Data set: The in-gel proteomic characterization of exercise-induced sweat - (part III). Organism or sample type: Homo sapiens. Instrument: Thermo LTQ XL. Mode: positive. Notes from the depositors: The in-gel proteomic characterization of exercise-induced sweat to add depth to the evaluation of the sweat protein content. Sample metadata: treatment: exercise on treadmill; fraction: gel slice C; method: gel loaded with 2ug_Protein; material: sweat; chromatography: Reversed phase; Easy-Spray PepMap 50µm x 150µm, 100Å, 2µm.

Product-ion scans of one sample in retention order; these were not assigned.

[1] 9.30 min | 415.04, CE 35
| peak_mz | Int. |
| :-: | :-: |
| 327.00 | 100 |
| 344.16 | 3 |
| 344.86 | 9 |
| 396.92 | 3 |
| 399.03 | 3 |

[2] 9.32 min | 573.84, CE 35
| peak_mz | Int. |
| :-: | :-: |
| 325.02 | 11 |
| 345.22 | 25 |
| 430.04 | 11 |
| 437.77 | 16 |
| 439.92 | 20 |
| 444.53 | 14 |
| 457.56 | 16 |
| 459.04 | 93 |
| 459.83 | 63 |
| 476.24 | 15 |
| 479.05 | 58 |
| 480.08 | 41 |
| 480.85 | 11 |
| 496.54 | 15 |
| 544.91 | 15 |
| 554.87 | 65 |
| 555.80 | 100 |
| 556.67 | 36 |

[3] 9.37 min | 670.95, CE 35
| peak_mz | Int. |
| :-: | :-: |
| 361.32 | 4 |
| 446.30 | 4 |
| 459.76 | 4 |
| 477.99 | 4 |
| 486.39 | 7 |
| 508.80 | 6 |
| 514.42 | 8 |
| 539.82 | 42 |
| 556.62 | 100 |
| 557.30 | 3 |
| 565.54 | 4 |
| 576.05 | 5 |
| 577.15 | 12 |
| 626.82 | 4 |
| 636.78 | 12 |
| 652.34 | 12 |
| 653.22 | 23 |
| 654.31 | 14 |

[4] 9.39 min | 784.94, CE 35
| peak_mz | Int. |
| :-: | :-: |
| 404.14 | 9 |
| 444.98 | 6 |
| 465.49 | 8 |
| 546.64 | 8 |
| 596.82 | 21 |
| 597.89 | 10 |
| 607.26 | 16 |
| 648.85 | 11 |
| 669.32 | 12 |
| 670.14 | 45 |
| 670.92 | 100 |
| 690.75 | 59 |
| 720.34 | 21 |
| 739.72 | 12 |
| 743.69 | 10 |
| 766.50 | 33 |
| 767.57 | 10 |
| 784.68 | 9 |

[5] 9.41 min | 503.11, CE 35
| peak_mz | Int. |
| :-: | :-: |
| 221.06 | 11 |
| 265.15 | 7 |
| 281.10 | 100 |
| 298.82 | 7 |
| 341.08 | 15 |
| 388.87 | 5 |
| 415.16 | 24 |
| 484.82 | 6 |

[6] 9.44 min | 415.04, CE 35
| peak_mz | Int. |
| :-: | :-: |
| 326.99 | 100 |
| 344.84 | 8 |
| 396.92 | 2 |
| 398.96 | 3 |

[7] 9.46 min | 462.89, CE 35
| peak_mz | Int. |
| :-: | :-: |
| 218.05 | 5 |
| 326.93 | 7 |
| 347.37 | 5 |
| 348.29 | 19 |
| 349.06 | 42 |
| 368.30 | 24 |
| 369.05 | 99 |
| 386.96 | 9 |
| 401.75 | 8 |
| 403.76 | 6 |
| 421.15 | 6 |
| 422.04 | 7 |
| 431.19 | 5 |
| 439.21 | 7 |
| 443.84 | 17 |
| 444.97 | 100 |
| 446.04 | 26 |
| 462.63 | 8 |

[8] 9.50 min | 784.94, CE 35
| peak_mz | Int. |
| :-: | :-: |
| 397.02 | 12 |
| 488.49 | 46 |
| 503.13 | 13 |
| 615.07 | 7 |
| 649.03 | 22 |
| 664.63 | 21 |
| 670.39 | 81 |
| 671.04 | 19 |
| 686.89 | 28 |
| 690.47 | 41 |
| 707.02 | 15 |
| 707.95 | 8 |
| 720.77 | 8 |
| 741.43 | 10 |
| 758.48 | 34 |
| 765.45 | 9 |
| 766.77 | 100 |
| 767.65 | 48 |

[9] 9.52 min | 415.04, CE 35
| peak_mz | Int. |
| :-: | :-: |
| 320.98 | 2 |
| 326.97 | 100 |
| 344.69 | 13 |
| 396.84 | 3 |
| 399.19 | 4 |

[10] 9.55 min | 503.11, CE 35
| peak_mz | Int. |
| :-: | :-: |
| 221.10 | 9 |
| 265.15 | 3 |
| 281.03 | 100 |
| 298.73 | 7 |
| 340.60 | 4 |
| 341.25 | 8 |
| 389.07 | 2 |
| 408.91 | 4 |
| 415.09 | 29 |
| 484.81 | 10 |

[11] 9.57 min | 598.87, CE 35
| peak_mz | Int. |
| :-: | :-: |
| 333.06 | 9 |
| 411.05 | 6 |
| 429.07 | 6 |
| 461.97 | 10 |
| 467.06 | 24 |
| 473.00 | 8 |
| 483.97 | 61 |
| 485.02 | 57 |
| 502.29 | 9 |
| 503.95 | 14 |
| 504.95 | 46 |
| 522.47 | 15 |
| 544.72 | 7 |
| 580.11 | 29 |
| 581.00 | 100 |
| 581.84 | 74 |
| 597.01 | 10 |
| 599.24 | 29 |

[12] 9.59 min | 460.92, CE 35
| peak_mz | Int. |
| :-: | :-: |
| 317.20 | 8 |
| 348.03 | 9 |
| 348.96 | 28 |
| 364.16 | 6 |
| 367.93 | 4 |
| 368.96 | 100 |
| 386.50 | 4 |
| 412.09 | 4 |
| 421.05 | 7 |
| 422.03 | 19 |
| 425.88 | 6 |
| 427.00 | 4 |
| 427.99 | 4 |
| 433.45 | 4 |
| 437.57 | 5 |
| 444.89 | 58 |
| 445.88 | 34 |
| 453.57 | 6 |

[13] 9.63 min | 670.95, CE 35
| peak_mz | Int. |
| :-: | :-: |
| 329.04 | 9 |
| 513.28 | 6 |
| 524.74 | 6 |
| 534.07 | 9 |
| 534.92 | 5 |
| 539.01 | 6 |
| 539.76 | 49 |
| 555.64 | 10 |
| 556.85 | 100 |
| 558.18 | 6 |
| 574.76 | 8 |
| 576.36 | 6 |
| 629.10 | 6 |
| 630.43 | 12 |
| 647.66 | 5 |
| 652.83 | 26 |
| 653.77 | 8 |
| 654.43 | 10 |

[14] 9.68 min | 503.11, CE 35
| peak_mz | Int. |
| :-: | :-: |
| 221.08 | 10 |
| 265.05 | 3 |
| 281.12 | 100 |
| 298.17 | 3 |
| 298.90 | 5 |
| 341.09 | 12 |
| 388.84 | 4 |
| 409.00 | 5 |
| 415.11 | 25 |
| 484.89 | 6 |
| 486.36 | 2 |

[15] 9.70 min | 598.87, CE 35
| peak_mz | Int. |
| :-: | :-: |
| 333.08 | 13 |
| 412.16 | 10 |
| 425.78 | 9 |
| 462.29 | 18 |
| 463.05 | 13 |
| 466.61 | 16 |
| 474.42 | 8 |
| 483.68 | 54 |
| 484.99 | 65 |
| 502.76 | 9 |
| 503.94 | 11 |
| 504.90 | 66 |
| 541.32 | 18 |
| 562.71 | 9 |
| 580.21 | 45 |
| 580.94 | 97 |
| 581.87 | 100 |
| 598.82 | 27 |

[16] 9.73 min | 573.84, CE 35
| peak_mz | Int. |
| :-: | :-: |
| 387.91 | 15 |
| 392.21 | 12 |
| 437.05 | 18 |
| 437.90 | 9 |
| 445.03 | 17 |
| 458.44 | 47 |
| 459.07 | 100 |
| 460.03 | 20 |
| 478.91 | 64 |
| 479.80 | 31 |
| 497.87 | 8 |
| 503.82 | 12 |
| 512.27 | 21 |
| 530.59 | 19 |
| 532.86 | 13 |
| 555.16 | 65 |
| 555.95 | 35 |
| 556.95 | 12 |

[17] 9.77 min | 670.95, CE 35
| peak_mz | Int. |
| :-: | :-: |
| 327.05 | 5 |
| 443.47 | 7 |
| 445.06 | 12 |
| 465.08 | 6 |
| 514.22 | 13 |
| 535.60 | 22 |
| 539.76 | 64 |
| 540.89 | 6 |
| 556.08 | 32 |
| 556.83 | 100 |
| 575.87 | 5 |
| 577.28 | 47 |
| 584.18 | 13 |
| 625.16 | 7 |
| 650.90 | 6 |
| 652.14 | 16 |
| 652.86 | 21 |
| 653.68 | 11 |

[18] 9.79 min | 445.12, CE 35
| peak_mz | Int. |
| :-: | :-: |
| 331.09 | 3 |
| 341.06 | 19 |
| 351.04 | 3 |
| 426.90 | 16 |
| 428.97 | 100 |

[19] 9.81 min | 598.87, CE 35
| peak_mz | Int. |
| :-: | :-: |
| 228.11 | 6 |
| 333.01 | 5 |
| 373.17 | 7 |
| 467.02 | 13 |
| 483.90 | 40 |
| 485.05 | 65 |
| 486.16 | 9 |
| 500.71 | 14 |
| 503.53 | 22 |
| 504.81 | 42 |
| 541.11 | 6 |
| 547.78 | 7 |
| 554.55 | 10 |
| 557.49 | 9 |
| 579.81 | 33 |
| 580.89 | 100 |
| 581.90 | 90 |
| 598.70 | 10 |

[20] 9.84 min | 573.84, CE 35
| peak_mz | Int. |
| :-: | :-: |
| 253.02 | 13 |
| 280.06 | 7 |
| 298.01 | 7 |
| 307.99 | 11 |
| 312.61 | 7 |
| 385.19 | 10 |
| 437.13 | 16 |
| 459.01 | 56 |
| 460.02 | 38 |
| 479.01 | 100 |
| 479.98 | 50 |
| 511.30 | 6 |
| 532.48 | 6 |
| 538.14 | 7 |
| 543.40 | 7 |
| 554.87 | 34 |
| 555.85 | 55 |
| 573.45 | 9 |

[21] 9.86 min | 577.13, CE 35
| peak_mz | Int. |
| :-: | :-: |
| 205.09 | 9 |
| 221.11 | 83 |
| 265.14 | 8 |
| 281.01 | 64 |
| 355.13 | 69 |
| 401.05 | 20 |
| 415.13 | 41 |
| 440.74 | 11 |
| 444.80 | 15 |
| 462.93 | 35 |
| 483.12 | 18 |
| 489.10 | 29 |
| 500.22 | 15 |
| 519.10 | 13 |
| 532.72 | 10 |
| 541.00 | 14 |
| 558.96 | 100 |
| 559.89 | 27 |

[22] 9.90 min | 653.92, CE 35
| peak_mz | Int. |
| :-: | :-: |
| 295.05 | 7 |
| 404.24 | 8 |
| 415.50 | 11 |
| 428.64 | 5 |
| 444.95 | 6 |
| 492.30 | 6 |
| 495.47 | 7 |
| 522.70 | 12 |
| 539.93 | 100 |
| 559.01 | 8 |
| 559.99 | 11 |
| 610.38 | 7 |
| 611.74 | 12 |
| 619.90 | 8 |
| 635.05 | 17 |
| 636.08 | 47 |
| 636.98 | 15 |
| 653.92 | 10 |

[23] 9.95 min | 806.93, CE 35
| peak_mz | Int. |
| :-: | :-: |
| 593.18 | 30 |
| 618.78 | 20 |
| 669.80 | 36 |
| 693.18 | 97 |
| 712.09 | 13 |
| 713.06 | 54 |
| 730.10 | 33 |
| 749.15 | 31 |
| 773.74 | 23 |
| 776.04 | 16 |
| 789.02 | 100 |
| 789.78 | 48 |

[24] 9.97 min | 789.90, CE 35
| peak_mz | Int. |
| :-: | :-: |
| 452.08 | 6 |
| 479.12 | 6 |
| 517.45 | 96 |
| 545.34 | 43 |
| 601.99 | 23 |
| 611.24 | 69 |
| 654.39 | 32 |
| 657.75 | 31 |
| 658.89 | 9 |
| 676.31 | 14 |
| 691.90 | 13 |
| 695.25 | 100 |
| 709.12 | 27 |
| 731.04 | 7 |
| 753.32 | 13 |
| 771.82 | 28 |
| 773.07 | 49 |

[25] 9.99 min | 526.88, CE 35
| peak_mz | Int. |
| :-: | :-: |
| 340.92 | 2 |
| 411.97 | 6 |
| 413.22 | 12 |
| 432.30 | 33 |
| 432.91 | 100 |
| 433.79 | 2 |
| 484.98 | 2 |
| 507.99 | 5 |
| 508.90 | 17 |
| 510.00 | 5 |

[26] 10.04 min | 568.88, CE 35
| peak_mz | Int. |
| :-: | :-: |
| 360.94 | 5 |
| 392.67 | 5 |
| 397.01 | 13 |
| 429.26 | 2 |
| 432.08 | 5 |
| 433.18 | 5 |
| 453.20 | 7 |
| 454.82 | 100 |
| 471.16 | 3 |
| 472.89 | 21 |
| 474.40 | 8 |
| 475.06 | 8 |
| 534.16 | 2 |
| 550.47 | 24 |
| 551.09 | 8 |
| 552.00 | 3 |
| 552.78 | 2 |
| 568.72 | 2 |

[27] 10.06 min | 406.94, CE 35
| peak_mz | Int. |
| :-: | :-: |
| 160.85 | 4 |
| 183.06 | 5 |
| 200.85 | 5 |
| 291.20 | 4 |
| 292.94 | 30 |
| 310.89 | 4 |
| 311.96 | 44 |
| 313.10 | 52 |
| 330.81 | 4 |
| 362.64 | 4 |
| 364.74 | 3 |
| 376.94 | 4 |
| 378.20 | 5 |
| 387.22 | 16 |
| 388.22 | 100 |
| 389.01 | 81 |
| 389.90 | 10 |
| 406.56 | 17 |

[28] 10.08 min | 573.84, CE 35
| peak_mz | Int. |
| :-: | :-: |
| 291.24 | 8 |
| 307.22 | 6 |
| 348.28 | 12 |
| 365.79 | 10 |
| 428.44 | 9 |
| 436.48 | 13 |
| 457.30 | 11 |
| 458.98 | 64 |
| 460.08 | 18 |
| 478.97 | 54 |
| 480.15 | 13 |
| 497.72 | 13 |
| 508.75 | 7 |
| 532.97 | 25 |
| 550.19 | 8 |
| 555.01 | 68 |
| 555.94 | 100 |
| 573.80 | 18 |

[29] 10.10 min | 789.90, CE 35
| peak_mz | Int. |
| :-: | :-: |
| 510.34 | 25 |
| 563.27 | 29 |
| 601.75 | 17 |
| 653.70 | 12 |
| 657.00 | 11 |
| 658.51 | 17 |
| 676.05 | 100 |
| 676.95 | 13 |
| 693.29 | 11 |
| 695.45 | 66 |
| 696.41 | 40 |
| 701.12 | 9 |
| 709.51 | 12 |
| 718.29 | 30 |
| 754.56 | 13 |
| 772.38 | 28 |
| 773.01 | 56 |
| 773.63 | 23 |

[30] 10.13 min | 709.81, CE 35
| peak_mz | Int. |
| :-: | :-: |
| 487.22 | 13 |
| 540.00 | 30 |
| 565.91 | 18 |
| 572.98 | 64 |
| 573.95 | 33 |
| 594.85 | 100 |
| 595.87 | 37 |
| 596.90 | 12 |
| 615.21 | 57 |
| 616.08 | 38 |
| 625.39 | 12 |
| 633.06 | 9 |
| 665.02 | 14 |
| 673.15 | 22 |
| 689.02 | 51 |
| 691.19 | 37 |
| 692.04 | 47 |
| 692.96 | 14 |

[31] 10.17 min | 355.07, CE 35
| peak_mz | Int. |
| :-: | :-: |
| 266.99 | 100 |
| 284.87 | 15 |
| 339.12 | 4 |

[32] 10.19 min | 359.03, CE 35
| peak_mz | Int. |
| :-: | :-: |
| 265.00 | 4 |
| 266.95 | 2 |
| 268.00 | 10 |
| 269.02 | 18 |
| 269.98 | 35 |
| 271.07 | 11 |
| 286.90 | 3 |
| 287.96 | 4 |
| 327.07 | 8 |
| 340.96 | 100 |
| 342.02 | 4 |
| 342.93 | 5 |
| 358.80 | 3 |

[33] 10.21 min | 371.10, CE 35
| peak_mz | Int. |
| :-: | :-: |
| 146.93 | 2 |
| 259.06 | 2 |
| 277.05 | 2 |
| 282.03 | 4 |
| 352.74 | 4 |
| 355.07 | 100 |

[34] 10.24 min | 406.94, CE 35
| peak_mz | Int. |
| :-: | :-: |
| 179.18 | 4 |
| 189.17 | 8 |
| 200.87 | 6 |
| 217.72 | 7 |
| 241.08 | 6 |
| 292.11 | 15 |
| 293.01 | 31 |
| 305.56 | 4 |
| 311.11 | 14 |
| 312.10 | 50 |
| 312.99 | 37 |
| 366.06 | 5 |
| 381.82 | 4 |
| 385.87 | 6 |
| 387.85 | 59 |
| 388.82 | 100 |
| 389.84 | 6 |
| 406.99 | 34 |

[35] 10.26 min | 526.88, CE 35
| peak_mz | Int. |
| :-: | :-: |
| 412.04 | 4 |
| 413.09 | 4 |
| 432.96 | 100 |
| 453.93 | 2 |
| 507.97 | 6 |
| 508.90 | 18 |

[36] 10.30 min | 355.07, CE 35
| peak_mz | Int. |
| :-: | :-: |
| 267.00 | 100 |
| 284.89 | 13 |
| 339.12 | 3 |

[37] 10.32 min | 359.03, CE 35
| peak_mz | Int. |
| :-: | :-: |
| 244.99 | 2 |
| 265.02 | 3 |
| 267.23 | 3 |
| 268.09 | 14 |
| 269.12 | 24 |
| 270.02 | 35 |
| 271.18 | 15 |
| 286.86 | 4 |
| 287.93 | 4 |
| 327.04 | 8 |
| 340.99 | 100 |
| 343.11 | 5 |
| 359.06 | 3 |

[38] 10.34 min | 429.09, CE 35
| peak_mz | Int. |
| :-: | :-: |
| 293.11 | 4 |
| 314.95 | 3 |
| 319.01 | 5 |
| 334.95 | 5 |
| 341.01 | 100 |
| 358.57 | 9 |
| 410.89 | 3 |

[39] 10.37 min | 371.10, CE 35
| peak_mz | Int. |
| :-: | :-: |
| 128.94 | 2 |
| 146.98 | 2 |
| 258.84 | 2 |
| 276.91 | 2 |
| 352.79 | 4 |
| 355.06 | 100 |

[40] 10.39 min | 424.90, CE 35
| peak_mz | Int. |
| :-: | :-: |
| 158.99 | 100 |
| 294.87 | 4 |
| 310.45 | 3 |
| 311.16 | 4 |
| 311.85 | 4 |
| 330.01 | 5 |
| 330.98 | 15 |
| 348.45 | 2 |
| 364.97 | 2 |
| 381.34 | 3 |
| 406.27 | 11 |
| 406.90 | 19 |
| 424.83 | 3 |

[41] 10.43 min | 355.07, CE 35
| peak_mz | Int. |
| :-: | :-: |
| 266.96 | 100 |
| 284.88 | 14 |
| 339.05 | 4 |

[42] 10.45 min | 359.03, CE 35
| peak_mz | Int. |
| :-: | :-: |
| 264.95 | 4 |
| 268.04 | 8 |
| 269.02 | 14 |
| 270.04 | 28 |
| 271.12 | 11 |
| 286.50 | 2 |
| 287.63 | 4 |
| 327.03 | 13 |
| 340.97 | 100 |
| 341.98 | 4 |
| 342.93 | 5 |

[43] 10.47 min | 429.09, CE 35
| peak_mz | Int. |
| :-: | :-: |
| 293.07 | 4 |
| 315.09 | 3 |
| 319.01 | 5 |
| 334.91 | 6 |
| 341.14 | 100 |
| 357.96 | 7 |
| 358.85 | 6 |
| 410.88 | 2 |

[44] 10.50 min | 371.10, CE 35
| peak_mz | Int. |
| :-: | :-: |
| 129.02 | 2 |
| 277.03 | 2 |
| 283.05 | 2 |
| 352.76 | 4 |
| 355.05 | 100 |

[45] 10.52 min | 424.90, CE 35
| peak_mz | Int. |
| :-: | :-: |
| 158.96 | 100 |
| 310.98 | 6 |
| 330.88 | 31 |
| 348.78 | 2 |
| 381.05 | 2 |
| 405.65 | 7 |
| 406.90 | 19 |
| 407.99 | 3 |
| 424.51 | 7 |

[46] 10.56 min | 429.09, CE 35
| peak_mz | Int. |
| :-: | :-: |
| 293.04 | 5 |
| 318.94 | 5 |
| 335.00 | 7 |
| 340.98 | 100 |
| 358.58 | 13 |

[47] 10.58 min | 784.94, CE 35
| peak_mz | Int. |
| :-: | :-: |
| 283.38 | 12 |
| 329.99 | 9 |
| 535.06 | 10 |
| 557.16 | 16 |
| 620.12 | 20 |
| 647.74 | 10 |
| 670.14 | 100 |
| 671.11 | 37 |
| 690.94 | 52 |
| 725.49 | 10 |
| 727.33 | 14 |
| 734.87 | 9 |
| 738.34 | 30 |
| 740.50 | 17 |
| 764.58 | 13 |
| 766.13 | 98 |
| 767.24 | 68 |
| 775.63 | 20 |

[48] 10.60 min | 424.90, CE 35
| peak_mz | Int. |
| :-: | :-: |
| 158.95 | 100 |
| 288.99 | 2 |
| 310.90 | 10 |
| 330.12 | 5 |
| 330.98 | 25 |
| 342.26 | 3 |
| 380.21 | 3 |
| 406.04 | 9 |
| 406.92 | 22 |
| 407.70 | 6 |
| 425.05 | 2 |

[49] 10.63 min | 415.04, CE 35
| peak_mz | Int. |
| :-: | :-: |
| 321.01 | 2 |
| 326.93 | 100 |
| 344.12 | 3 |
| 344.75 | 8 |
| 396.90 | 5 |
| 399.17 | 4 |

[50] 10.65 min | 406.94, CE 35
| peak_mz | Int. |
| :-: | :-: |
| 141.05 | 4 |
| 200.67 | 4 |
| 210.87 | 3 |
| 233.15 | 3 |
| 237.20 | 5 |
| 281.41 | 4 |
| 290.12 | 5 |
| 292.15 | 11 |
| 293.09 | 25 |
| 312.00 | 53 |
| 313.01 | 60 |
| 330.65 | 5 |
| 365.85 | 4 |
| 377.39 | 5 |
| 387.89 | 57 |
| 388.90 | 100 |
| 389.86 | 20 |
| 406.78 | 17 |

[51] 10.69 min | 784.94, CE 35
| peak_mz | Int. |
| :-: | :-: |
| 330.61 | 8 |
| 481.57 | 12 |
| 566.77 | 7 |
| 581.77 | 9 |
| 604.90 | 9 |
| 649.00 | 16 |
| 653.85 | 9 |
| 667.29 | 37 |
| 670.03 | 79 |
| 670.89 | 46 |
| 691.07 | 26 |
| 724.60 | 30 |
| 747.39 | 15 |
| 759.11 | 8 |
| 761.83 | 35 |
| 765.83 | 34 |
| 766.73 | 100 |
| 767.57 | 24 |

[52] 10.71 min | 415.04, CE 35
| peak_mz | Int. |
| :-: | :-: |
| 326.91 | 100 |
| 344.83 | 12 |
| 397.01 | 4 |
| 399.07 | 4 |

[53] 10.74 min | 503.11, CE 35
| peak_mz | Int. |
| :-: | :-: |
| 221.21 | 9 |
| 265.05 | 6 |
| 281.05 | 100 |
| 298.77 | 5 |
| 341.05 | 10 |
| 389.11 | 4 |
| 408.68 | 3 |
| 415.08 | 28 |
| 484.81 | 6 |
| 485.93 | 2 |

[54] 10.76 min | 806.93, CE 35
| peak_mz | Int. |
| :-: | :-: |
| 280.84 | 29 |
| 415.73 | 8 |
| 494.26 | 11 |
| 500.81 | 40 |
| 546.88 | 22 |
| 691.28 | 10 |
| 692.44 | 100 |
| 693.07 | 30 |
| 712.27 | 12 |
| 713.02 | 14 |
| 721.82 | 9 |
| 746.17 | 11 |
| 753.91 | 11 |
| 761.19 | 10 |
| 771.79 | 7 |
| 789.35 | 67 |
| 790.18 | 9 |
| 807.25 | 26 |

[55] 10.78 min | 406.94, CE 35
| peak_mz | Int. |
| :-: | :-: |
| 141.19 | 7 |
| 200.78 | 12 |
| 291.84 | 6 |
| 293.02 | 27 |
| 309.98 | 5 |
| 311.43 | 12 |
| 312.15 | 61 |
| 313.05 | 47 |
| 326.98 | 5 |
| 330.82 | 9 |
| 349.02 | 9 |
| 361.50 | 6 |
| 387.05 | 18 |
| 388.28 | 100 |
| 389.01 | 77 |
| 389.97 | 9 |
| 391.08 | 8 |
| 406.60 | 18 |

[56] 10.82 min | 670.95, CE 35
| peak_mz | Int. |
| :-: | :-: |
| 434.24 | 6 |
| 463.08 | 13 |
| 509.07 | 7 |
| 515.48 | 8 |
| 534.80 | 6 |
| 539.69 | 98 |
| 540.39 | 10 |
| 556.08 | 34 |
| 556.87 | 100 |
| 577.00 | 35 |
| 586.81 | 9 |
| 598.33 | 8 |
| 612.39 | 17 |
| 644.98 | 13 |
| 650.89 | 23 |
| 651.83 | 10 |
| 653.03 | 69 |
| 654.94 | 13 |

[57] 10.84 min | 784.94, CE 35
| peak_mz | Int. |
| :-: | :-: |
| 363.25 | 26 |
| 489.14 | 24 |
| 540.90 | 30 |
| 557.22 | 17 |
| 668.12 | 21 |
| 670.59 | 100 |
| 671.56 | 21 |
| 690.59 | 36 |
| 691.21 | 21 |
| 696.80 | 34 |
| 708.71 | 49 |
| 711.58 | 22 |
| 728.04 | 21 |
| 737.65 | 20 |
| 747.95 | 29 |
| 761.76 | 35 |
| 766.83 | 56 |
| 767.72 | 28 |

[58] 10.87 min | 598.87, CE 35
| peak_mz | Int. |
| :-: | :-: |
| 333.12 | 9 |
| 362.97 | 5 |
| 461.93 | 10 |
| 466.97 | 19 |
| 482.70 | 11 |
| 483.94 | 42 |
| 484.99 | 39 |
| 504.21 | 38 |
| 504.91 | 33 |
| 522.98 | 5 |
| 541.30 | 10 |
| 555.27 | 10 |
| 557.02 | 8 |
| 579.95 | 30 |
| 581.04 | 100 |
| 581.88 | 74 |
| 589.29 | 7 |
| 598.78 | 37 |

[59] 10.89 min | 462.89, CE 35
| peak_mz | Int. |
| :-: | :-: |
| 324.93 | 3 |
| 343.08 | 2 |
| 348.28 | 7 |
| 349.14 | 14 |
| 366.80 | 3 |
| 368.22 | 11 |
| 368.88 | 100 |
| 381.23 | 2 |
| 417.04 | 3 |
| 422.06 | 9 |
| 427.00 | 3 |
| 432.10 | 5 |
| 434.33 | 2 |
| 443.02 | 7 |
| 443.93 | 19 |
| 444.98 | 75 |
| 446.13 | 26 |
| 462.91 | 12 |

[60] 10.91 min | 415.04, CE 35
| peak_mz | Int. |
| :-: | :-: |
| 301.01 | 2 |
| 320.99 | 3 |
| 326.90 | 100 |
| 344.19 | 4 |
| 344.90 | 7 |
| 396.78 | 4 |
| 399.13 | 4 |

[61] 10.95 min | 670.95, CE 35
| peak_mz | Int. |
| :-: | :-: |
| 434.86 | 9 |
| 447.74 | 16 |
| 479.24 | 13 |
| 513.85 | 12 |
| 522.56 | 9 |
| 534.51 | 15 |
| 539.46 | 44 |
| 540.10 | 74 |
| 556.33 | 65 |
| 557.02 | 100 |
| 576.06 | 11 |
| 577.06 | 49 |
| 596.54 | 9 |
| 651.13 | 8 |
| 651.89 | 8 |
| 652.81 | 48 |
| 653.76 | 18 |
| 670.85 | 10 |

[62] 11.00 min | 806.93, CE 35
| peak_mz | Int. |
| :-: | :-: |
| 517.13 | 14 |
| 522.54 | 16 |
| 540.99 | 10 |
| 553.29 | 22 |
| 561.66 | 12 |
| 612.66 | 13 |
| 669.91 | 10 |
| 674.58 | 29 |
| 691.22 | 27 |
| 692.52 | 35 |
| 720.39 | 30 |
| 729.38 | 44 |
| 730.68 | 13 |
| 762.11 | 30 |
| 774.63 | 12 |
| 788.60 | 41 |
| 789.46 | 100 |
| 790.14 | 19 |

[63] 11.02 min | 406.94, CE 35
| peak_mz | Int. |
| :-: | :-: |
| 140.96 | 5 |
| 183.00 | 5 |
| 200.98 | 6 |
| 210.26 | 14 |
| 285.03 | 6 |
| 292.41 | 11 |
| 293.21 | 44 |
| 310.24 | 5 |
| 311.02 | 18 |
| 311.93 | 68 |
| 312.97 | 53 |
| 316.96 | 5 |
| 386.56 | 10 |
| 388.05 | 93 |
| 388.88 | 100 |
| 389.93 | 16 |
| 391.06 | 7 |
| 406.61 | 52 |

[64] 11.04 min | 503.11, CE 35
| peak_mz | Int. |
| :-: | :-: |
| 221.11 | 9 |
| 265.08 | 4 |
| 281.03 | 100 |
| 298.68 | 5 |
| 341.04 | 10 |
| 389.00 | 9 |
| 408.92 | 5 |
| 415.17 | 20 |
| 484.94 | 9 |
| 485.97 | 2 |

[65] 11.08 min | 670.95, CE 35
| peak_mz | Int. |
| :-: | :-: |
| 445.16 | 8 |
| 534.67 | 5 |
| 539.17 | 28 |
| 539.90 | 48 |
| 543.20 | 4 |
| 545.17 | 8 |
| 556.12 | 19 |
| 556.85 | 100 |
| 560.92 | 5 |
| 568.31 | 4 |
| 573.40 | 7 |
| 575.66 | 9 |
| 577.11 | 10 |
| 593.19 | 7 |
| 595.11 | 12 |
| 639.23 | 4 |
| 652.95 | 86 |
| 653.81 | 27 |

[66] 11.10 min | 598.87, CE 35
| peak_mz | Int. |
| :-: | :-: |
| 332.68 | 20 |
| 391.09 | 8 |
| 413.10 | 12 |
| 462.89 | 20 |
| 466.80 | 33 |
| 479.06 | 10 |
| 483.67 | 58 |
| 484.89 | 73 |
| 504.00 | 16 |
| 504.89 | 96 |
| 505.53 | 11 |
| 517.91 | 10 |
| 541.45 | 10 |
| 563.06 | 19 |
| 580.38 | 56 |
| 581.05 | 100 |
| 581.86 | 90 |
| 598.93 | 28 |

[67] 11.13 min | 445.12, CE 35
| peak_mz | Int. |
| :-: | :-: |
| 330.98 | 3 |
| 341.06 | 16 |
| 350.93 | 3 |
| 426.88 | 35 |
| 429.05 | 100 |

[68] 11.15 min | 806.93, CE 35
| peak_mz | Int. |
| :-: | :-: |
| 412.93 | 5 |
| 569.49 | 8 |
| 578.92 | 27 |
| 619.32 | 12 |
| 671.29 | 17 |
| 674.84 | 7 |
| 677.98 | 8 |
| 690.77 | 11 |
| 692.38 | 100 |
| 693.09 | 36 |
| 712.68 | 67 |
| 720.34 | 20 |
| 735.27 | 10 |
| 768.76 | 7 |
| 784.19 | 29 |
| 787.27 | 5 |
| 788.88 | 6 |
| 789.76 | 19 |

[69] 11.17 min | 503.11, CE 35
| peak_mz | Int. |
| :-: | :-: |
| 221.00 | 6 |
| 265.13 | 6 |
| 281.09 | 100 |
| 297.99 | 3 |
| 298.89 | 7 |
| 327.03 | 2 |
| 341.17 | 7 |
| 389.00 | 7 |
| 408.85 | 5 |
| 414.54 | 3 |
| 415.16 | 27 |
| 484.88 | 9 |
| 485.60 | 2 |

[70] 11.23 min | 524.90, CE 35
| peak_mz | Int. |
| :-: | :-: |
| 338.53 | 3 |
| 411.99 | 2 |
| 413.04 | 3 |
| 432.28 | 11 |
| 433.01 | 100 |
| 508.23 | 5 |
| 509.00 | 8 |
| 509.93 | 3 |

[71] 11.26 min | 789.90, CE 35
| peak_mz | Int. |
| :-: | :-: |
| 445.32 | 6 |
| 457.97 | 9 |
| 545.16 | 6 |
| 577.16 | 12 |
| 640.37 | 8 |
| 652.89 | 40 |
| 653.94 | 11 |
| 670.08 | 28 |
| 675.37 | 100 |
| 676.18 | 27 |
| 695.16 | 28 |
| 696.14 | 38 |
| 726.97 | 11 |
| 734.68 | 8 |
| 748.93 | 8 |
| 755.38 | 7 |
| 771.95 | 50 |
| 772.88 | 7 |

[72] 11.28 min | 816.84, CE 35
| peak_mz | Int. |
| :-: | :-: |
| 267.25 | 4 |
| 428.99 | 6 |
| 527.20 | 6 |
| 572.20 | 10 |
| 628.07 | 6 |
| 629.05 | 11 |
| 681.04 | 20 |
| 684.83 | 7 |
| 701.39 | 4 |
| 702.86 | 40 |
| 722.76 | 100 |
| 723.47 | 7 |
| 739.75 | 8 |
| 740.53 | 12 |
| 769.86 | 6 |
| 795.70 | 6 |
| 798.36 | 22 |
| 799.26 | 16 |

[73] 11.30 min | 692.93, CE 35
| peak_mz | Int. |
| :-: | :-: |
| 549.10 | 3 |
| 555.86 | 2 |
| 556.90 | 2 |
| 561.83 | 15 |
| 573.11 | 3 |
| 578.89 | 23 |
| 596.69 | 4 |
| 598.87 | 7 |
| 616.32 | 2 |
| 621.28 | 3 |
| 648.08 | 3 |
| 658.13 | 3 |
| 658.83 | 4 |
| 668.59 | 2 |
| 673.90 | 6 |
| 675.29 | 100 |
| 675.95 | 44 |
| 692.94 | 6 |

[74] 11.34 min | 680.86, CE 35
| peak_mz | Int. |
| :-: | :-: |
| 431.07 | 2 |
| 493.04 | 10 |
| 544.96 | 8 |
| 549.79 | 2 |
| 566.99 | 5 |
| 586.90 | 100 |
| 604.56 | 2 |
| 662.77 | 6 |
| 663.70 | 3 |
